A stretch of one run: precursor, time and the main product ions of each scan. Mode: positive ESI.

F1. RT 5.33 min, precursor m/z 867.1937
148.9007:29 261.0670:28 286.9402:29 291.1935:26 437.2008:31 438.1946:31 452.1520:34 452.8929:29 453.1674:999 454.1677:320 454.3595:29 455.1655:101 456.1751:56 467.8810:26

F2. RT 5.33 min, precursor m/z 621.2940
220.9518:637 221.9499:579 256.9289:623 280.9008:536 280.9808:869 311.1925:579 331.9608:492 422.9035:550 431.2391:521 437.2086:999 473.0005:521 591.0164:579 591.1325:449 619.4116:449

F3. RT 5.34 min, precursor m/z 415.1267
98.9748:47 99.0481:35 103.0554:40 107.0864:116 111.0410:67 117.0687:69 119.0853:999 120.0887:186 130.0541:37 133.0629:42 135.0804:267 136.0870:33 147.1162:37 237.9608:35

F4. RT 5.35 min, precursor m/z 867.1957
256.1861:21 344.8763:22 418.8491:22 437.1892:27 452.1244:23 453.1657:999 453.8500:21 454.1674:380 455.1661:153 456.1654:57

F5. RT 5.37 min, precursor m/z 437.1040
101.0827:645 119.0816:581 120.0914:544 144.0283:581 153.0306:594 196.9433:481 243.1010:455 263.9303:607 275.9196:481 302.9967:518 303.1150:999 304.1253:556 343.1197:619 407.1366:619

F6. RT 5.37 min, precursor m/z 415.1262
98.1016:86 101.0126:68 105.0722:60 107.0836:99 108.0900:80 111.0494:62 116.0605:64 117.0672:63 119.0855:999 120.0879:185 129.0573:67 135.0797:177 173.0981:70 399.3462:88

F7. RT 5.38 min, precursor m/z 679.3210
217.0847:832 281.8622:541 339.8612:569 348.1888:555 376.0614:749 390.8111:541 437.1913:666 438.1853:555 439.2075:569 486.0615:555 507.5523:555 511.9153:569 581.3074:610 677.4402:999

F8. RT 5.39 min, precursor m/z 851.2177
150.9696:206 175.9904:193 306.9728:189 339.9456:291 352.9248:184 437.1961:999 438.1956:356 485.5833:206 489.2390:244 533.1326:227 565.1310:176 666.7382:274 675.9736:236 807.9932:240

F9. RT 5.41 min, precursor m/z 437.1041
99.0994:374 121.1056:382 124.0892:452 126.1238:808 135.1196:617 155.0661:521 189.9022:469 193.0693:426 227.0731:443 289.0817:374 339.1867:382 398.8986:365 434.3174:999 435.3191:930

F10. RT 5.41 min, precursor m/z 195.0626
95.0468:359 119.0165:289 121.0279:999 124.0759:333 131.9722:438 156.9628:254 180.0852:359

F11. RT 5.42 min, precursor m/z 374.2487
162.1007:115 179.1517:97 185.1304:94 187.9491:75 201.0845:145 238.0377:83 253.0899:94 253.7489:72 255.2300:999 256.2329:250 282.2735:94 349.1515:78 372.2083:105 374.2499:126

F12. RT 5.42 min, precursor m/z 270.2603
119.0817:851 130.1018:814 152.9889:722 158.1872:907 208.9146:574 211.0574:999

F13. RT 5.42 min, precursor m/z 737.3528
130.0314:839 156.9553:940 163.1183:720 238.9382:820 330.9355:820 376.9073:899 407.0847:799 437.1747:679 512.8256:679 570.9704:720 574.0657:999 581.0486:940 583.1518:720 635.1075:799

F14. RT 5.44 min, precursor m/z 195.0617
95.0519:708 103.0532:520 104.9651:270 117.0425:572 121.0285:999 156.9604:354 166.0623:437 167.0614:333 174.9781:531 175.9932:448 176.9741:583 179.0905:437

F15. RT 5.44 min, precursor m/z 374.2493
206.9346:113 207.0376:162 227.0911:166 241.9533:95 242.0833:127 255.2341:999 256.2338:268 256.9355:102 270.1192:134 272.8869:155 313.1971:99 316.3361:71 349.2186:155

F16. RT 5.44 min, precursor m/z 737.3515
180.1788:999 288.9261:560 331.2108:651 343.1237:712 343.1569:576 344.1087:606 389.3179:576 390.8233:787 411.7843:666 471.8935:576 494.2971:666 507.5259:772 507.7591:697 620.5717:666

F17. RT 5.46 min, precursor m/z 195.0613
121.0292:999 122.0336:364 139.0470:192 149.0562:298 167.0666:284 171.9585:251 174.9650:324 174.9834:218

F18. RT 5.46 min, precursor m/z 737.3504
175.0308:687 217.0438:718 218.9479:749 226.9472:999 243.9417:874 294.8731:655 315.9362:593 410.3357:624 423.5139:687 460.4380:702 516.2612:624 544.5898:593 615.6879:655 658.7512:671

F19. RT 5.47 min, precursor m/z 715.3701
117.0893:999 128.9535:407 175.1282:388 209.9486:359 249.8677:359 288.9194:417 292.1080:582 308.9919:466 309.1038:437 367.8632:417 395.8756:427 452.9907:398 573.7941:388 628.0955:504

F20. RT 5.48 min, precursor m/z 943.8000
242.0587:699 343.1238:719 395.9629:679 398.7995:799 404.9796:879 491.8623:999 509.3301:679 517.0803:959 519.7493:799 522.7664:859 622.4225:719 665.4344:739 743.7094:919 858.8937:899

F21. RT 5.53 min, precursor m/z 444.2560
98.0966:399 98.1215:201 126.0893:999 127.0941:287 142.0791:165 144.0907:165 154.1300:162 180.1323:142 213.1649:135 230.9616:129 235.0353:145 255.1937:168 323.2336:125 353.0900:142

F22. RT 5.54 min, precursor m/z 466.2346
166.1099:92 175.0073:722 187.1154:796 229.1444:518 250.9671:629 259.1673:999 299.9289:685 315.1729:500 345.1214:536 345.1768:611 345.2397:444 422.9984:314 425.2281:388 428.1674:314

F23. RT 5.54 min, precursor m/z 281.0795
103.0533:450 109.0662:599 129.0734:380 133.0629:400 149.0418:519 151.0751:569 199.0805:410 238.0871:440 249.1198:430 251.1153:400 266.1201:999 267.0926:370

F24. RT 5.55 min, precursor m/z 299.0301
109.0646:47 121.0281:108 123.0445:55 137.0599:431 138.0645:49 151.0392:999 152.0422:66 161.0596:31 162.0664:31 175.0385:92 176.0421:33 177.0533:39 181.0624:29 269.0849:39

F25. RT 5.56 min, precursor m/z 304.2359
117.0708:227 122.0319:232 149.0569:201 194.0832:196 205.1239:201 212.2376:999 216.1275:26 248.1284:340 265.1287:206 275.3192:129 304.2391:118

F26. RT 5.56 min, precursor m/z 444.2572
98.0960:276 109.1016:248 126.0932:999 140.1406:276 145.0672:204 159.1148:199 187.1482:226 278.1863:260 291.9453:226 354.3893:315 357.0092:276 373.0659:292 409.3253:226 426.3276:237

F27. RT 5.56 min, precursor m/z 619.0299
172.0920:349 179.9735:406 258.0634:317 269.8843:382 321.0707:999 322.0718:707 323.0657:341 343.1834:333 482.7952:422 518.0546:309 539.9980:333 616.3555:325 616.5142:357 617.1815:333

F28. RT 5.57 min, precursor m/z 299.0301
109.0661:66 121.0280:61 123.0443:76 133.0266:31 137.0601:394 138.0598:35 147.0458:37 151.0387:999 152.0418:73 153.0694:39 161.0603:64 175.0400:120 177.0542:35 269.0827:59

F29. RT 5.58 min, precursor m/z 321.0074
98.9850:265 121.0311:999 121.0708:260 122.0319:209 123.0762:122 147.8344:184 163.0370:184 177.9129:229 178.7953:76 193.0513:290 211.0578:143 213.0604:178 231.0283:214 245.0812:117

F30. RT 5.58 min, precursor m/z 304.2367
133.0240:402 138.0633:151 154.0644:345 160.1105:273 175.1444:316 196.1208:402 212.2368:999 213.2392:518 218.8158:36 226.0790:165 232.0761:251 253.1094:201 286.0752:316 288.0990:431

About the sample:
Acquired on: maXis
Run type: standard
Material: 5-(3-Furan-2-yl-acryloyl)-2,2-dimethyl-4,6-dioxo-cyclohexanecarboxylic acid methyl ester
Extract: methanol
Method: Bruker maXis qTOF, C18, positive ESI, data-dependent MS/MS
Study: Pretwick Phytochemical Library (NIH)
